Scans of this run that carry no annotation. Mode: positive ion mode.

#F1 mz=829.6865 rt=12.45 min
x = 135.920 | I = 10.1
x = 148.004 | I = 10.5
x = 165.000 | I = 9.9
x = 184.072 | I = 100.0
x = 185.072 | I = 16.3
x = 247.248 | I = 10.2
x = 252.268 | I = 20.0
x = 264.270 | I = 54.9
x = 265.279 | I = 16.2
x = 283.030 | I = 10.5
x = 331.151 | I = 10.2
x = 447.317 | I = 9.9
x = 494.562 | I = 20.8
x = 495.573 | I = 9.9
x = 522.592 | I = 13.8
x = 522.629 | I = 17.4
x = 543.515 | I = 12.2
x = 618.606 | I = 11.3
x = 630.615 | I = 14.7
x = 631.630 | I = 18.7
x = 632.627 | I = 10.5
x = 633.650 | I = 10.4
x = 648.633 | I = 21.7
x = 675.532 | I = 11.1
x = 689.633 | I = 14.4
x = 810.682 | I = 12.8
x = 827.664 | I = 12.6
x = 829.695 | I = 13.1

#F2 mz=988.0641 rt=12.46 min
x = 97.064 | I = 9.8
x = 124.085 | I = 8.3
x = 126.078 | I = 9.9
x = 154.092 | I = 10.1
x = 264.273 | I = 10.9
x = 377.285 | I = 10.1
x = 395.240 | I = 12.5
x = 454.490 | I = 8.8
x = 466.545 | I = 8.6
x = 480.514 | I = 57.7
x = 481.518 | I = 13.4
x = 482.429 | I = 8.9
x = 482.534 | I = 15.2
x = 483.532 | I = 12.3
x = 494.556 | I = 100.0
x = 495.570 | I = 35.3
x = 496.569 | I = 19.1
x = 497.539 | I = 12.7
x = 508.548 | I = 19.1
x = 509.550 | I = 14.2
x = 510.558 | I = 21.8
x = 512.661 | I = 9.6
x = 522.601 | I = 12.5
x = 523.595 | I = 14.3
x = 591.488 | I = 8.8
x = 630.624 | I = 11.7
x = 836.655 | I = 10.4
x = 985.846 | I = 9.1

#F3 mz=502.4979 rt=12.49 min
x = 99.044 | I = 24.9
x = 124.087 | I = 24.4
x = 139.111 | I = 27.3
x = 148.086 | I = 25.4
x = 155.107 | I = 21.0
x = 164.122 | I = 28.3
x = 165.089 | I = 28.3
x = 165.117 | I = 43.9
x = 166.101 | I = 37.1
x = 217.157 | I = 22.9
x = 227.144 | I = 21.5
x = 227.258 | I = 30.2
x = 233.224 | I = 21.5
x = 249.007 | I = 26.3
x = 263.203 | I = 24.4
x = 265.142 | I = 33.7
x = 279.282 | I = 21.5
x = 295.131 | I = 22.9
x = 359.205 | I = 21.5
x = 425.414 | I = 33.2
x = 437.404 | I = 22.9
x = 441.391 | I = 23.4
x = 458.454 | I = 24.9
x = 459.383 | I = 28.8
x = 499.425 | I = 28.8
x = 499.607 | I = 22.4
x = 500.372 | I = 21.9
x = 502.497 | I = 100.0

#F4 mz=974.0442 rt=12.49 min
x = 118.087 | I = 6.5
x = 246.301 | I = 6.2
x = 252.273 | I = 6.2
x = 264.272 | I = 9.9
x = 319.126 | I = 6.1
x = 351.108 | I = 8.8
x = 361.163 | I = 6.9
x = 423.248 | I = 6.5
x = 474.918 | I = 6.3
x = 480.516 | I = 100.0
x = 481.518 | I = 20.3
x = 482.529 | I = 45.4
x = 483.532 | I = 11.3
x = 494.534 | I = 90.8
x = 494.562 | I = 90.0
x = 495.535 | I = 34.7
x = 495.569 | I = 53.1
x = 496.546 | I = 9.4
x = 496.593 | I = 9.2
x = 522.603 | I = 11.8
x = 564.403 | I = 7.9
x = 589.503 | I = 6.8
x = 634.616 | I = 18.3
x = 742.588 | I = 6.2
x = 809.584 | I = 6.5
x = 836.661 | I = 16.4
x = 837.657 | I = 6.3
x = 839.677 | I = 6.7

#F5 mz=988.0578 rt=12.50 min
x = 71.038 | I = 10.2
x = 131.074 | I = 10.7
x = 264.272 | I = 11.1
x = 265.274 | I = 10.1
x = 275.149 | I = 10.2
x = 290.861 | I = 8.9
x = 374.310 | I = 10.5
x = 393.333 | I = 9.6
x = 478.312 | I = 10.2
x = 480.261 | I = 9.6
x = 480.512 | I = 100.0
x = 481.517 | I = 48.3
x = 482.526 | I = 23.5
x = 483.528 | I = 10.4
x = 494.531 | I = 85.7
x = 494.567 | I = 69.8
x = 495.537 | I = 38.4
x = 495.568 | I = 35.3
x = 496.537 | I = 9.9
x = 508.547 | I = 84.1
x = 508.651 | I = 11.4
x = 509.550 | I = 63.3
x = 510.558 | I = 28.7
x = 511.558 | I = 10.2
x = 522.596 | I = 18.0
x = 523.604 | I = 9.2
x = 648.623 | I = 16.5
x = 649.626 | I = 9.0

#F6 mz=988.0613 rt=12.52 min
x = 85.956 | I = 8.2
x = 97.064 | I = 7.5
x = 125.066 | I = 7.6
x = 130.093 | I = 7.8
x = 150.076 | I = 7.9
x = 223.239 | I = 8.4
x = 227.204 | I = 7.6
x = 246.825 | I = 7.7
x = 309.285 | I = 8.8
x = 314.279 | I = 7.6
x = 480.515 | I = 98.1
x = 481.522 | I = 56.7
x = 482.534 | I = 35.7
x = 483.523 | I = 10.8
x = 494.565 | I = 74.2
x = 495.532 | I = 11.4
x = 495.565 | I = 36.8
x = 496.574 | I = 7.8
x = 504.538 | I = 12.6
x = 504.940 | I = 7.8
x = 508.548 | I = 100.0
x = 508.619 | I = 9.9
x = 509.553 | I = 52.2
x = 510.564 | I = 38.5
x = 511.566 | I = 11.2
x = 522.601 | I = 9.8
x = 648.621 | I = 13.6
x = 836.669 | I = 7.9

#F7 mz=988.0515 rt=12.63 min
x = 124.089 | I = 2.5
x = 283.259 | I = 2.1
x = 480.515 | I = 100.0
x = 481.517 | I = 35.4
x = 481.578 | I = 2.4
x = 482.524 | I = 14.3
x = 483.527 | I = 4.8
x = 494.567 | I = 4.6
x = 495.530 | I = 2.3
x = 495.569 | I = 5.2
x = 506.537 | I = 2.6
x = 508.545 | I = 99.6
x = 509.548 | I = 47.7
x = 510.558 | I = 15.3
x = 511.559 | I = 7.0
x = 648.623 | I = 2.2

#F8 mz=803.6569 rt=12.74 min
x = 111.031 | I = 9.8
x = 125.001 | I = 9.3
x = 144.059 | I = 11.8
x = 152.153 | I = 11.1
x = 184.074 | I = 100.0
x = 185.075 | I = 15.8
x = 282.282 | I = 14.6
x = 295.178 | I = 8.9
x = 325.224 | I = 10.1
x = 468.523 | I = 9.3
x = 480.514 | I = 21.3
x = 481.517 | I = 27.2
x = 482.536 | I = 12.2
x = 495.568 | I = 19.2
x = 508.547 | I = 11.1
x = 510.557 | I = 8.9
x = 522.589 | I = 25.6
x = 522.660 | I = 9.7
x = 523.597 | I = 13.5
x = 625.523 | I = 14.5
x = 641.503 | I = 8.9
x = 661.616 | I = 15.0
x = 749.612 | I = 10.6
x = 799.624 | I = 9.8
x = 801.673 | I = 20.4
x = 801.812 | I = 11.1
x = 801.863 | I = 8.9
x = 803.662 | I = 12.2

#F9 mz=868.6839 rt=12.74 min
x = 150.027 | I = 17.3
x = 218.115 | I = 15.7
x = 237.232 | I = 17.6
x = 262.075 | I = 16.7
x = 311.286 | I = 16.7
x = 315.184 | I = 17.0
x = 358.293 | I = 15.4
x = 389.152 | I = 16.1
x = 391.355 | I = 33.0
x = 393.233 | I = 14.8
x = 446.374 | I = 18.2
x = 451.343 | I = 15.1
x = 480.517 | I = 28.1
x = 522.601 | I = 16.7
x = 524.587 | I = 17.0
x = 540.177 | I = 16.4
x = 577.521 | I = 22.2
x = 617.517 | I = 15.4
x = 692.657 | I = 18.8
x = 809.565 | I = 17.3
x = 809.633 | I = 28.1
x = 864.699 | I = 17.0
x = 865.685 | I = 25.9
x = 866.527 | I = 16.1
x = 866.687 | I = 17.0
x = 866.733 | I = 15.1
x = 866.871 | I = 16.4
x = 868.684 | I = 100.0

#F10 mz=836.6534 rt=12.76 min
x = 111.047 | I = 9.7
x = 120.962 | I = 7.9
x = 133.086 | I = 7.7
x = 184.072 | I = 53.6
x = 255.204 | I = 7.7
x = 282.276 | I = 7.8
x = 283.027 | I = 9.3
x = 328.301 | I = 8.4
x = 341.299 | I = 10.5
x = 355.333 | I = 7.5
x = 357.243 | I = 8.4
x = 480.516 | I = 20.3
x = 482.536 | I = 9.0
x = 494.566 | I = 7.7
x = 495.569 | I = 11.1
x = 519.417 | I = 7.5
x = 522.598 | I = 11.1
x = 533.506 | I = 7.8
x = 643.512 | I = 7.8
x = 656.597 | I = 7.9
x = 672.184 | I = 7.7
x = 691.633 | I = 7.5
x = 698.635 | I = 8.1
x = 778.618 | I = 18.5
x = 832.872 | I = 7.7
x = 834.662 | I = 10.8
x = 834.700 | I = 12.9
x = 836.659 | I = 100.0

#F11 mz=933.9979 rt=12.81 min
x = 173.118 | I = 11.3
x = 177.111 | I = 9.7
x = 251.006 | I = 9.3
x = 285.130 | I = 9.0
x = 302.076 | I = 9.5
x = 315.189 | I = 16.5
x = 413.210 | I = 12.1
x = 421.407 | I = 9.2
x = 425.487 | I = 11.6
x = 426.464 | I = 20.6
x = 450.824 | I = 9.8
x = 452.476 | I = 21.8
x = 454.496 | I = 100.0
x = 455.499 | I = 55.2
x = 469.169 | I = 11.1
x = 480.512 | I = 15.1
x = 481.542 | I = 19.0
x = 494.558 | I = 13.6
x = 494.651 | I = 11.6
x = 495.561 | I = 13.6
x = 508.542 | I = 11.0
x = 509.544 | I = 13.7
x = 523.594 | I = 26.2
x = 541.499 | I = 11.0
x = 589.472 | I = 8.8
x = 749.503 | I = 9.2
x = 786.173 | I = 9.2
x = 852.684 | I = 9.8

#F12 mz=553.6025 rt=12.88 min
x = 181.126 | I = 7.2
x = 201.845 | I = 7.1
x = 226.254 | I = 9.2
x = 254.283 | I = 41.2
x = 256.265 | I = 12.6
x = 268.298 | I = 8.5
x = 282.312 | I = 20.1
x = 283.316 | I = 8.4
x = 296.328 | I = 9.9
x = 310.752 | I = 6.5
x = 464.510 | I = 9.9
x = 480.529 | I = 10.2
x = 492.544 | I = 6.7
x = 494.560 | I = 7.5
x = 495.564 | I = 13.4
x = 508.543 | I = 100.0
x = 509.547 | I = 75.2
x = 509.660 | I = 7.6
x = 510.551 | I = 18.0
x = 511.546 | I = 7.1
x = 533.492 | I = 6.8
x = 534.546 | I = 13.9
x = 534.591 | I = 7.4
x = 537.568 | I = 9.8
x = 550.626 | I = 65.6
x = 551.501 | I = 9.7
x = 551.630 | I = 61.3
x = 553.610 | I = 8.4

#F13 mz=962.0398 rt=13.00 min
x = 101.072 | I = 6.3
x = 121.100 | I = 7.1
x = 175.113 | I = 7.3
x = 223.069 | I = 7.9
x = 307.269 | I = 7.9
x = 436.500 | I = 6.9
x = 445.987 | I = 6.3
x = 452.487 | I = 11.7
x = 454.496 | I = 100.0
x = 455.502 | I = 37.3
x = 456.508 | I = 10.0
x = 459.398 | I = 7.6
x = 483.529 | I = 11.7
x = 494.559 | I = 14.2
x = 508.544 | I = 20.6
x = 509.549 | I = 6.3
x = 522.582 | I = 6.9
x = 604.586 | I = 6.6
x = 636.382 | I = 6.2
x = 648.621 | I = 6.0
x = 666.620 | I = 6.6
x = 685.665 | I = 6.5
x = 765.479 | I = 6.8
x = 796.576 | I = 8.8
x = 870.687 | I = 6.1
x = 907.509 | I = 6.0
x = 957.228 | I = 6.1
x = 959.693 | I = 7.8

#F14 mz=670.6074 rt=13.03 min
x = 84.042 | I = 14.3
x = 101.064 | I = 13.8
x = 109.101 | I = 15.4
x = 124.081 | I = 28.1
x = 125.085 | I = 23.7
x = 150.068 | I = 12.6
x = 161.052 | I = 15.6
x = 163.097 | I = 16.3
x = 165.078 | I = 16.1
x = 165.112 | I = 14.3
x = 166.099 | I = 35.9
x = 185.164 | I = 13.1
x = 219.170 | I = 13.8
x = 241.259 | I = 15.9
x = 264.267 | I = 29.7
x = 265.258 | I = 12.9
x = 280.205 | I = 12.4
x = 390.336 | I = 14.7
x = 407.242 | I = 15.2
x = 509.561 | I = 12.6
x = 604.331 | I = 18.4
x = 604.600 | I = 23.7
x = 605.661 | I = 14.0
x = 666.732 | I = 14.3
x = 667.591 | I = 14.0
x = 668.511 | I = 16.3
x = 668.602 | I = 100.0
x = 670.603 | I = 69.7

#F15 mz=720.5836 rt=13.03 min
x = 49.938 | I = 13.2
x = 78.090 | I = 12.8
x = 109.103 | I = 12.8
x = 124.084 | I = 16.0
x = 184.072 | I = 100.0
x = 184.114 | I = 19.9
x = 185.075 | I = 15.4
x = 205.203 | I = 13.2
x = 213.112 | I = 50.6
x = 266.258 | I = 13.0
x = 313.267 | I = 14.7
x = 393.291 | I = 12.8
x = 404.347 | I = 13.7
x = 482.526 | I = 13.0
x = 494.562 | I = 25.9
x = 508.545 | I = 33.3
x = 509.549 | I = 29.7
x = 522.602 | I = 12.8
x = 577.516 | I = 39.7
x = 578.523 | I = 37.2
x = 605.548 | I = 17.5
x = 607.580 | I = 12.8
x = 610.140 | I = 13.5
x = 665.598 | I = 12.8
x = 716.807 | I = 14.7
x = 717.655 | I = 13.7
x = 718.814 | I = 39.5
x = 720.585 | I = 17.1

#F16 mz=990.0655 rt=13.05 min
x = 86.092 | I = 2.4
x = 101.058 | I = 2.4
x = 119.094 | I = 2.3
x = 132.109 | I = 2.8
x = 133.088 | I = 3.2
x = 181.124 | I = 2.7
x = 230.140 | I = 2.5
x = 314.303 | I = 2.5
x = 318.117 | I = 2.1
x = 390.215 | I = 2.2
x = 409.267 | I = 2.4
x = 480.514 | I = 11.7
x = 481.144 | I = 2.6
x = 481.515 | I = 5.2
x = 481.554 | I = 8.3
x = 482.529 | I = 100.0
x = 482.587 | I = 3.4
x = 482.721 | I = 2.2
x = 483.531 | I = 46.2
x = 484.533 | I = 10.5
x = 494.555 | I = 5.9
x = 508.548 | I = 10.8
x = 509.546 | I = 10.3
x = 510.492 | I = 2.3
x = 510.557 | I = 3.5
x = 605.618 | I = 2.4
x = 651.617 | I = 2.7
x = 783.556 | I = 2.2

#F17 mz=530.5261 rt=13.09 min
x = 95.084 | I = 10.1
x = 101.074 | I = 8.2
x = 119.046 | I = 8.4
x = 120.087 | I = 9.1
x = 124.084 | I = 10.7
x = 133.086 | I = 10.1
x = 147.078 | I = 9.0
x = 163.077 | I = 9.9
x = 172.074 | I = 9.3
x = 193.120 | I = 7.9
x = 236.060 | I = 9.1
x = 247.202 | I = 7.3
x = 268.299 | I = 7.3
x = 276.270 | I = 7.6
x = 277.176 | I = 7.9
x = 283.263 | I = 13.0
x = 284.263 | I = 7.5
x = 292.139 | I = 6.9
x = 292.251 | I = 7.9
x = 311.292 | I = 8.5
x = 393.221 | I = 8.5
x = 471.297 | I = 10.7
x = 487.386 | I = 10.8
x = 488.343 | I = 9.6
x = 527.582 | I = 7.3
x = 528.203 | I = 7.6
x = 528.554 | I = 23.5
x = 530.525 | I = 100.0

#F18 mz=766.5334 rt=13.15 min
x = 83.085 | I = 10.6
x = 118.080 | I = 10.7
x = 124.998 | I = 18.8
x = 130.094 | I = 10.6
x = 131.091 | I = 12.5
x = 164.007 | I = 37.8
x = 184.073 | I = 100.0
x = 185.075 | I = 36.8
x = 185.105 | I = 12.3
x = 248.169 | I = 12.6
x = 256.301 | I = 10.4
x = 257.139 | I = 12.6
x = 341.302 | I = 15.6
x = 494.564 | I = 22.3
x = 508.535 | I = 13.3
x = 606.564 | I = 16.0
x = 626.528 | I = 12.2
x = 627.535 | I = 14.5
x = 628.527 | I = 15.8
x = 628.608 | I = 11.4
x = 629.542 | I = 13.1
x = 630.542 | I = 12.0
x = 709.506 | I = 12.2
x = 723.502 | I = 36.0
x = 725.511 | I = 14.5
x = 762.597 | I = 12.6
x = 763.604 | I = 11.1
x = 766.529 | I = 10.7

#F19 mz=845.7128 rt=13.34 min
x = 95.082 | I = 9.9
x = 184.073 | I = 100.0
x = 185.080 | I = 27.6
x = 186.078 | I = 18.7
x = 204.086 | I = 20.1
x = 241.121 | I = 10.2
x = 282.284 | I = 13.9
x = 298.236 | I = 10.4
x = 311.157 | I = 11.3
x = 381.039 | I = 10.4
x = 460.767 | I = 10.6
x = 531.737 | I = 9.7
x = 581.560 | I = 12.1
x = 602.585 | I = 9.9
x = 603.385 | I = 12.1
x = 636.629 | I = 10.4
x = 644.619 | I = 9.5
x = 649.655 | I = 10.2
x = 661.613 | I = 13.7
x = 662.627 | I = 12.8
x = 666.643 | I = 12.6
x = 684.654 | I = 18.7
x = 703.662 | I = 12.1
x = 743.599 | I = 10.4
x = 756.256 | I = 10.8
x = 843.660 | I = 9.5
x = 843.714 | I = 9.5
x = 845.708 | I = 38.4

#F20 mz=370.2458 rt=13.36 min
x = 83.056 | I = 7.6
x = 107.060 | I = 6.6
x = 115.061 | I = 9.7
x = 121.078 | I = 7.8
x = 124.086 | I = 100.0
x = 124.116 | I = 7.7
x = 125.087 | I = 24.8
x = 132.054 | I = 8.5
x = 148.088 | I = 7.8
x = 149.089 | I = 8.7
x = 190.968 | I = 6.9
x = 227.869 | I = 6.9
x = 229.929 | I = 9.5
x = 230.144 | I = 7.9
x = 231.130 | I = 7.2
x = 241.964 | I = 9.0
x = 265.128 | I = 7.0
x = 268.261 | I = 16.4
x = 268.296 | I = 7.0
x = 270.907 | I = 11.9
x = 273.055 | I = 9.8
x = 300.902 | I = 8.2
x = 312.181 | I = 6.8
x = 313.210 | I = 8.5
x = 314.194 | I = 6.9
x = 317.911 | I = 6.8
x = 323.844 | I = 7.3
x = 324.343 | I = 11.4

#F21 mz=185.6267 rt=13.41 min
x = 84.942 | I = 11.1
x = 89.875 | I = 6.6
x = 97.986 | I = 8.0
x = 98.962 | I = 21.6
x = 99.967 | I = 13.5
x = 101.068 | I = 6.7
x = 112.953 | I = 7.9
x = 113.961 | I = 8.2
x = 116.970 | I = 100.0
x = 117.977 | I = 15.7
x = 118.967 | I = 31.9
x = 120.941 | I = 7.7
x = 120.967 | I = 7.6
x = 124.086 | I = 21.6
x = 124.105 | I = 9.3
x = 125.961 | I = 7.8
x = 126.966 | I = 21.2
x = 127.975 | I = 9.2
x = 128.055 | I = 7.3
x = 128.963 | I = 12.3
x = 129.970 | I = 7.8
x = 143.954 | I = 6.7
x = 148.087 | I = 15.4
x = 149.981 | I = 7.0
x = 160.916 | I = 7.1
x = 170.994 | I = 8.8
x = 174.979 | I = 7.5
x = 180.916 | I = 6.9

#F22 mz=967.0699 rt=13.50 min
x = 140.062 | I = 8.4
x = 347.261 | I = 9.7
x = 460.311 | I = 11.8
x = 572.155 | I = 9.5
x = 611.956 | I = 9.7
x = 662.414 | I = 12.2
x = 681.879 | I = 12.4
x = 686.715 | I = 10.3
x = 703.860 | I = 13.3
x = 731.851 | I = 9.5
x = 749.790 | I = 10.3
x = 754.601 | I = 11.8
x = 773.170 | I = 9.3
x = 774.967 | I = 9.3
x = 788.579 | I = 11.8
x = 794.440 | I = 14.1
x = 794.955 | I = 9.5
x = 802.894 | I = 8.4
x = 812.028 | I = 9.1
x = 817.833 | I = 9.5
x = 843.014 | I = 9.5
x = 870.969 | I = 7.8
x = 878.735 | I = 8.9
x = 889.623 | I = 8.6
x = 922.015 | I = 100.0
x = 923.008 | I = 16.0
x = 924.017 | I = 8.9
x = 962.662 | I = 12.9

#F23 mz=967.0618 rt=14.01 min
x = 134.994 | I = 11.9
x = 191.070 | I = 9.5
x = 226.069 | I = 9.1
x = 443.057 | I = 8.1
x = 591.007 | I = 8.9
x = 608.728 | I = 5.7
x = 616.719 | I = 10.1
x = 662.014 | I = 18.2
x = 667.924 | I = 11.7
x = 668.042 | I = 7.3
x = 684.018 | I = 11.1
x = 686.640 | I = 7.9
x = 694.832 | I = 5.9
x = 700.797 | I = 5.9
x = 702.303 | I = 11.9
x = 750.335 | I = 17.0
x = 754.222 | I = 12.8
x = 858.562 | I = 9.3
x = 889.674 | I = 8.9
x = 919.507 | I = 7.1
x = 921.262 | I = 10.5
x = 922.006 | I = 100.0
x = 922.239 | I = 6.7
x = 923.026 | I = 21.1
x = 923.121 | I = 6.3
x = 924.013 | I = 7.1
x = 927.166 | I = 8.9
x = 950.070 | I = 6.5

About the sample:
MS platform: maXis
Run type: blank
Title: WinCF pH Experiments
